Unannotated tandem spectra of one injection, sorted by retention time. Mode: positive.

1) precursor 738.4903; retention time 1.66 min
strong [> 20 %]: [309.2820, 729.9797, 738.4818]
weak [≤ 20 %]: [133.0881, 177.1171, 371.2132, 375.2091, 721.4601]

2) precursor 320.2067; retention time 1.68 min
strong [> 20 %]: [203.0905, 285.1692]
weak [≤ 20 %]: [93.0665, 95.0878, 118.9975, 119.0842, 121.0072, 121.0154, 123.1125, 123.1226, 133.1044, 135.1180, 137.0080, 175.1501, 200.0534, 219.0954, 221.1517, 303.1772, 303.1956, 303.2367]

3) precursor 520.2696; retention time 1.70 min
strong [> 20 %]: [503.2370, 520.2687]
weak [≤ 20 %]: [79.0540, 105.0793, 119.0879, 369.1713, 383.1918, 503.2637]

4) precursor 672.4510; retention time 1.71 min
strong [> 20 %]: [309.2733, 543.1727, 655.3077, 655.4468, 663.9643, 672.4457]
weak [≤ 20 %]: [133.0848, 175.0920, 177.1064, 283.1705, 287.1440, 599.2512, 612.3160, 655.3264, 663.9283]

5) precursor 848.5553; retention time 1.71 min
strong [> 20 %]: [309.2806, 840.0388, 848.5504]
weak [≤ 20 %]: [89.0605, 133.0856, 331.1757, 353.2919, 503.3119]

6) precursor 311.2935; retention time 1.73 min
strong [> 20 %]: [59.0668, 105.0765, 311.2975]
weak [≤ 20 %]: [135.0435]

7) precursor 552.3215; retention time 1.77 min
strong [> 20 %]: [88.1137, 492.1476, 552.3177]
weak [≤ 20 %]: [509.2632, 509.2776]

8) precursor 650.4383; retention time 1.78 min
strong [> 20 %]: [309.2762, 641.9338, 650.4368]
weak [≤ 20 %]: [89.0615, 133.0818, 135.1166, 375.2039, 467.1620, 532.3521, 633.3221, 633.3470, 633.3950, 633.4242]

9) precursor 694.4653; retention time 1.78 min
strong [> 20 %]: [309.2793, 685.9572, 694.4648]
weak [≤ 20 %]: [87.0458, 89.0616, 133.0900, 177.1178, 331.1750, 579.5215, 579.5493, 588.2946, 634.2675, 634.3206, 677.4312, 677.4631, 685.9401, 686.4592]

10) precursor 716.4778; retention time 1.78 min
strong [> 20 %]: [309.2806, 707.9669, 716.4722]
weak [≤ 20 %]: [133.0854, 225.1123]

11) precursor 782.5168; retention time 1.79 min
strong [> 20 %]: [309.2797, 774.0048, 782.5219]
weak [≤ 20 %]: [73.0393, 89.0614, 133.0847, 177.1146, 243.1239, 283.1718, 327.2022, 375.2052, 551.3946, 697.3931, 738.3751, 738.4083, 765.4684, 765.4998, 774.5064]

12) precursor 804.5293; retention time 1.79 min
strong [> 20 %]: [309.2784, 804.5297]
weak [≤ 20 %]: [133.0918, 155.0723, 327.2054, 419.2305, 719.4055, 742.4095, 769.5103, 787.5002, 796.0226]

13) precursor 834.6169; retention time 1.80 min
strong [> 20 %]: [532.3339, 834.6158]
weak [≤ 20 %]: [89.0581, 104.1052, 133.0840, 177.1085, 283.2657, 435.1618, 451.2258, 473.2527, 473.2683, 532.3740, 535.4069, 548.3266, 635.3824, 816.4654, 817.5829, 817.6091]

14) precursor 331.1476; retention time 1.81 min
strong [> 20 %]: [220.1273, 235.1472]
weak [≤ 20 %]: [91.0513, 91.0601, 98.9854, 149.0248, 150.0300, 174.9921, 176.9787, 205.0833, 205.1037, 219.1204, 281.1111, 314.1481, 314.1638]

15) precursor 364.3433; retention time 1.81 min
strong [> 20 %]: [319.2847, 364.3380]
weak [≤ 20 %]: [156.1426, 251.0413, 252.0559, 304.2087, 329.2538, 347.2584]

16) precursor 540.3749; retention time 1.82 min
strong [> 20 %]: [309.2687, 436.1819, 523.3514, 531.8665, 540.3823]
weak [≤ 20 %]: [57.0751, 133.0842, 435.1766, 499.2867]

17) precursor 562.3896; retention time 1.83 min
strong [> 20 %]: [119.0865, 309.2744, 517.2431, 517.2642, 532.3389, 545.3504, 553.8775]
weak [≤ 20 %]: [89.0628, 105.0788, 111.0415, 133.0565, 133.0852, 263.1190, 307.1278, 397.1707, 517.2220, 517.2882, 518.1842, 545.2678, 545.2892, 545.3765, 562.3854]

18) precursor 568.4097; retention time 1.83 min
strong [> 20 %]: [510.3551]
weak [≤ 20 %]: [104.1073, 184.0727, 492.3438, 508.7408, 568.4074]

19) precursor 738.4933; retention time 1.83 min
strong [> 20 %]: [309.2829, 729.9717, 738.4900]
weak [≤ 20 %]: [133.0866, 243.1192, 503.3127, 618.1646, 721.4514, 721.4703]

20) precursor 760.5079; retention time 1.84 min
strong [> 20 %]: [309.2772, 760.5048]
weak [≤ 20 %]: [133.0877, 177.1017, 177.1158, 221.1422, 309.3029, 331.1792, 432.2673, 503.3807, 520.3487, 532.3177, 632.9161, 700.3856, 716.4182, 743.4733, 743.4910, 751.9661, 751.9786, 751.9983, 752.0338, 752.4898]

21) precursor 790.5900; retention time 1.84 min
strong [> 20 %]: [790.5906]
weak [≤ 20 %]: [133.0850, 177.1102, 591.3358, 591.3590, 605.5494]

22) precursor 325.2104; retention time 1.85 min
strong [> 20 %]: [192.0955, 308.2672]
weak [≤ 20 %]: [127.0836]

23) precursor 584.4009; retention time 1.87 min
strong [> 20 %]: [309.2822, 567.3704, 575.8849, 576.3787, 584.4017]
weak [≤ 20 %]: [89.0702, 104.1105, 133.0873, 162.9445, 199.1007, 239.1561, 487.1684, 567.3939]

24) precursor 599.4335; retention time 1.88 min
strong [> 20 %]: [319.1938, 599.4346]
weak [≤ 20 %]: [104.1164, 163.1166, 219.1626, 273.2636, 346.1618, 435.1796, 492.3298]

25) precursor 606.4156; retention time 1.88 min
strong [> 20 %]: [309.2826, 548.3010, 589.3942, 597.9060, 606.4117]
weak [≤ 20 %]: [89.0549, 104.1075, 133.0836, 175.1101, 239.1549, 265.2422, 287.1378, 309.3064, 433.1548, 473.2693, 497.0826, 532.3448, 546.0915, 597.8821]

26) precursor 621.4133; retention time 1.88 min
strong [> 20 %]: [621.4220]
weak [≤ 20 %]: [309.2766]

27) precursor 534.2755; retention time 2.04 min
strong [> 20 %]: [433.1532, 534.2745]
weak [≤ 20 %]: [215.1405, 223.0505, 244.9979, 271.2070, 279.1176, 321.0269, 335.1765, 377.0941, 478.2133, 489.2206]

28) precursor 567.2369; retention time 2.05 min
strong [> 20 %]: [567.2343]
weak [≤ 20 %]: [59.0632, 384.8464, 461.0118, 466.1871, 506.9671]

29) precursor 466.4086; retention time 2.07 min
strong [> 20 %]: [466.4113]
weak [≤ 20 %]: [207.0302, 209.0221, 236.1584, 239.1489, 255.2308, 282.0470, 284.0380, 358.0677, 415.0262, 421.3326, 421.3630, 431.0526, 449.1441]

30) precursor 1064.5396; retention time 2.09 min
strong [> 20 %]: [576.3270]
weak [≤ 20 %]: [88.1130, 397.2041, 411.1787, 531.2761, 1064.5416]

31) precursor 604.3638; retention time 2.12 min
strong [> 20 %]: [604.3657]
weak [≤ 20 %]: [74.0988, 116.1455, 119.0831, 263.1227, 531.2682]

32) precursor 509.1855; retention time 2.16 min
strong [> 20 %]: [509.1826]
weak [≤ 20 %]: [215.1443, 223.0540, 271.2003, 321.0436, 379.0975, 453.1208, 492.2329]

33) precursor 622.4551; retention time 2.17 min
strong [> 20 %]: [562.2520, 587.4164, 622.4548]
weak [≤ 20 %]: [55.0534, 59.0598, 89.0641, 111.0437, 132.1372, 184.0689, 195.1207, 309.2815, 481.3775, 578.2746]

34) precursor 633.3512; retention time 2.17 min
strong [> 20 %]: [573.4139, 633.3559]
weak [≤ 20 %]: [101.1080, 102.1160, 102.1289, 103.0857, 219.1489, 377.1952, 453.1832, 531.2895, 591.4479]

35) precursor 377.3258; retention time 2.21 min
strong [> 20 %]: [256.9659, 295.1967, 317.1896]
weak [≤ 20 %]: [89.0619, 195.1284, 299.1920, 317.0210]

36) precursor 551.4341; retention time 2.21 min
strong [> 20 %]: [295.1943, 534.2863, 551.4319]
weak [≤ 20 %]: [119.0858, 120.0902, 131.0855, 133.0654, 135.0779, 136.0870, 236.1412, 237.1624, 264.1379, 298.1407, 313.2043, 400.2148, 414.2027, 493.3620, 534.2664]

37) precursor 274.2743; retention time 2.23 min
strong [> 20 %]: [274.2777]
weak [≤ 20 %]: [99.0452, 170.0916, 193.1219, 201.0521, 232.1471, 239.1592, 239.2039]

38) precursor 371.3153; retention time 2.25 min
strong [> 20 %]: [59.0617, 266.9982, 313.1665]
weak [≤ 20 %]: [129.0569]

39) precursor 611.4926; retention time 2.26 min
strong [> 20 %]: [295.1974, 551.4352, 611.4951]
weak [≤ 20 %]: [59.0642, 355.2260]

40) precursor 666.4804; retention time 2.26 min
strong [> 20 %]: [309.2851, 631.4480, 666.4787]
weak [≤ 20 %]: [608.4055, 621.3229, 649.4336]

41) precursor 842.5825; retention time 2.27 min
strong [> 20 %]: [309.2795, 825.5536, 842.5840]
weak [≤ 20 %]: [312.3589, 540.3743, 553.2722, 675.4803, 737.5184, 782.2816, 782.4888]

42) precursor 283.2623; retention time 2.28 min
strong [> 20 %]: [102.9695, 114.9613, 163.0270, 171.0255]
weak [≤ 20 %]: [55.0575, 84.0861, 85.0393, 89.0640, 96.0475, 96.9499, 151.1463, 156.1152, 182.0340, 182.0635, 182.0873, 223.0120, 223.1158, 224.1121, 227.0953, 241.1185, 266.1049, 283.2624]

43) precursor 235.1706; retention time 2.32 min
strong [> 20 %]: [179.1090, 235.1674]
weak [≤ 20 %]: [57.0712, 193.1135, 205.1002, 220.1238]

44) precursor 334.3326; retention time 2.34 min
strong [> 20 %]: [88.1101, 155.1423, 243.1790, 281.2472, 292.1923, 299.1427, 299.2550, 317.1916, 317.2503, 334.3358]
weak [≤ 20 %]: [81.0733, 186.1173, 205.1295]

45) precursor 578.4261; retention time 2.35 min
strong [> 20 %]: [119.0855, 533.2847, 543.3872]
weak [≤ 20 %]: [120.0875, 129.0582, 133.0670, 133.0818, 135.0802, 235.1626, 237.1648, 243.1189, 309.1316, 309.2651, 309.2852, 393.0758, 399.2295, 449.1484, 515.2693, 518.2756, 532.2685, 532.2894, 561.3796]

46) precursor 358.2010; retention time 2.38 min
strong [> 20 %]: [341.0957]
weak [≤ 20 %]: [91.0579, 229.0436, 256.9626, 256.9695]

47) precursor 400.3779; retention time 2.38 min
strong [> 20 %]: [311.2972, 400.3765]
weak [≤ 20 %]: [57.0757, 88.1131, 133.0591, 199.0737, 299.1592, 300.1719, 317.1244, 351.2840]

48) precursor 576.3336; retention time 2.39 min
strong [> 20 %]: [119.0844, 531.2723, 576.3278]
weak [≤ 20 %]: [88.1144, 111.0431, 133.0591, 235.1458, 263.1223, 279.1145, 397.2009, 516.1196, 531.2298, 541.2832]

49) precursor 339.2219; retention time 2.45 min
strong [> 20 %]: [321.2168]
weak [≤ 20 %]: [84.0796, 98.9826, 158.9960, 159.0055, 170.9975, 219.0168, 321.1932]

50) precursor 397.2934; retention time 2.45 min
strong [> 20 %]: [337.1904, 397.2904]
weak [≤ 20 %]: [119.0896, 133.0653, 135.0754]

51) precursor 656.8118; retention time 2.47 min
strong [> 20 %]: [583.2485, 637.3000, 639.3092]
weak [≤ 20 %]: [337.0220, 338.0268, 339.0270, 393.0909, 394.0926, 395.0870, 470.1212, 525.1790, 526.1825, 527.1866, 581.2403, 582.2438, 638.3106, 640.3133, 648.2941, 654.3337, 656.8130]

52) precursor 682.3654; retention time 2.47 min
strong [> 20 %]: [637.3047, 682.3615]
weak [≤ 20 %]: [525.1799, 581.2429]

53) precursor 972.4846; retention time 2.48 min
strong [> 20 %]: [637.3034, 654.3303]
weak [≤ 20 %]: [525.1767, 581.2402, 638.3097, 972.4778]

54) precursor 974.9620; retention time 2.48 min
strong [> 20 %]: [637.3033, 659.2838, 974.9514]
weak [≤ 20 %]: [525.1754, 526.1797, 581.2433, 582.2420, 583.2384, 638.3103, 639.3089, 640.3183, 641.3158, 654.3309, 655.3345, 656.3387, 657.3254, 657.3684, 659.2332, 660.2709, 660.2966, 966.4406, 966.9418]

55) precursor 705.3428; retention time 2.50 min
strong [> 20 %]: [705.3383]
weak [≤ 20 %]: [69.0470, 644.3056, 645.2930, 645.3280]

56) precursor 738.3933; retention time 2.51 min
strong [> 20 %]: [102.1298, 581.2488, 637.2993]
weak [≤ 20 %]: [100.1106, 101.1081, 102.0929, 337.0345, 525.1642, 525.1829, 581.2193, 635.2815, 637.3468, 659.2997]

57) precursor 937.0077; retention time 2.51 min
strong [> 20 %]: [219.1751, 583.3849, 637.3104, 637.3328, 638.3170, 654.3281]
weak [≤ 20 %]: [581.2224, 581.2381, 584.3911, 659.2816, 659.3078]

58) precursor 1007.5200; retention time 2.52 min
strong [> 20 %]: [637.3000, 724.4074, 1007.5304]
weak [≤ 20 %]: [88.1121, 354.3460, 581.2462, 654.3226, 654.3478, 659.2996, 682.3533, 695.3405, 696.3942, 717.2358, 719.2594, 947.4927]

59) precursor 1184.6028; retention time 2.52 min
strong [> 20 %]: [531.2737, 1184.5980]
weak [≤ 20 %]: [119.0867, 133.0618, 263.1229, 307.1132, 397.2037, 411.1900, 548.2967, 637.3032, 654.3333]

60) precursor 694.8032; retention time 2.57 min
strong [> 20 %]: [579.5350, 637.3043, 694.8039]
weak [≤ 20 %]: [59.0646, 407.2534, 525.1852, 581.2462, 656.2797, 677.4971, 686.2884]

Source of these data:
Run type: pooled QC
Method: positive ion mode
Project: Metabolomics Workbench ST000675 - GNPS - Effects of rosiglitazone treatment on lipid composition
